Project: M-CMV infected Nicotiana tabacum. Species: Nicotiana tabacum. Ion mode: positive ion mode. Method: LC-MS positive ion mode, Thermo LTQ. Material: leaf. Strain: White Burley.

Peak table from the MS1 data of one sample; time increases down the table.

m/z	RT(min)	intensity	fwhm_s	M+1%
516.3	0.56	3.9e4	3	-
498.0	0.56	3.7e4	5	-
554.7	0.56	3.7e4	3	-
420.3	0.56	3.6e4	5	-
682.9	0.56	3.4e4	5	-
999.0	0.56	3.4e4	3	-
503.9	0.56	3.2e4	7	-
715.7	0.56	3.2e4	7	-
532.1	0.56	3.2e4	5	-
693.1	0.56	3.2e4	2	-
659.9	0.56	3.1e4	3	-
558.3	0.56	3.1e4	6	-
737.4	0.56	3.0e4	7	-
950.6	0.56	3.0e4	2	-
785.2	0.56	2.9e4	4	-
667.0	0.56	2.9e4	2	-
577.9	0.56	2.8e4	4	-
932.1	0.56	2.8e4	6	-
709.6	0.56	2.6e4	3	-
957.4	0.56	2.6e4	8	-
207.9	0.56	2.6e4	2	-
696.1	0.56	2.6e4	5	-
708.5	0.56	2.5e4	8	-
684.4	0.56	2.5e4	4	-
891.3	0.56	2.5e4	4	-
439.8	0.56	2.5e4	5	-
812.4	0.56	2.4e4	5	67
541.8	0.56	2.4e4	3	-
658.2	0.56	2.4e4	2	-
921.4	0.56	2.4e4	6	-
728.5	0.56	2.3e4	5	-
802.3	0.56	2.2e4	5	-
367.4	0.56	2.1e4	4	-
944.7	0.56	2.1e4	5	-
544.4	0.56	2.1e4	5	-
762.7	0.56	2.0e4	3	-
427.9	0.56	1.9e4	6	-
469.3	0.56	1.7e4	6	-
711.7	0.56	1.7e4	5	-
256.0	0.56	1.6e4	5	-
883.6	0.56	1.6e4	3	-
680.2	0.56	1.6e4	4	-
259.0	0.56	1.6e4	4	-
434.2	0.57	5.7e4	3	-
231.0	0.57	5.1e4	3	-
425.2	0.57	5.0e4	3	-
445.9	0.57	4.9e4	3	-
162.4	0.57	4.8e4	2	-
347.9	0.57	4.8e4	5	-
447.3	0.57	3.7e4	2	-
704.0	0.57	3.6e4	5	-
392.7	0.57	3.5e4	6	-
555.7	0.57	3.4e4	3	-
296.2	0.57	3.3e4	2	-
650.7	0.57	3.1e4	2	-
632.2	0.57	3.1e4	6	-
666.1	0.57	3.0e4	5	-
641.9	0.57	3.0e4	5	-
590.1	0.57	3.0e4	7	-
624.5	0.57	3.0e4	2	-
266.0	0.57	2.9e4	3	-
966.7	0.57	2.8e4	2	-
430.5	0.57	2.5e4	4	-
438.1	0.57	2.5e4	6	-
789.3	0.57	2.4e4	2	-
701.2	0.57	2.4e4	4	-
612.1	0.57	2.3e4	3	-
795.7	0.57	2.3e4	3	-
305.6	0.57	2.3e4	5	-
282.5	0.57	2.3e4	2	-
662.6	0.57	2.2e4	4	-
562.6	0.57	2.1e4	3	-
401.9	0.57	2.1e4	3	-
345.8	0.57	1.9e4	2	-
933.9	0.57	1.9e4	3	-
274.0	0.57	1.6e4	2	-
865.4	0.57	1.6e4	3	-
801.2	0.57	1.5e4	4	-
862.4	0.57	1.4e4	4	-
276.8	0.57	5.3e4	3	-
416.3	0.57	4.6e4	6	-
260.9	0.57	4.6e4	4	-
689.8	0.57	4.6e4	2	-
246.4	0.57	4.4e4	2	-
452.7	0.57	4.4e4	2	43
490.3	0.57	3.8e4	5	-
175.9	0.57	3.8e4	5	-
659.1	0.57	3.7e4	3	-
772.7	0.57	3.6e4	2	-
561.1	0.57	3.6e4	4	-
377.9	0.57	3.6e4	3	-
424.0	0.57	3.6e4	3	-
725.9	0.57	3.5e4	5	-
388.8	0.57	3.4e4	3	-
685.2	0.57	3.4e4	4	-
821.1	0.57	3.4e4	5	-
418.9	0.57	3.3e4	3	-
483.8	0.57	3.3e4	4	-
129.2	0.57	3.3e4	4	-
791.5	0.57	3.1e4	2	-
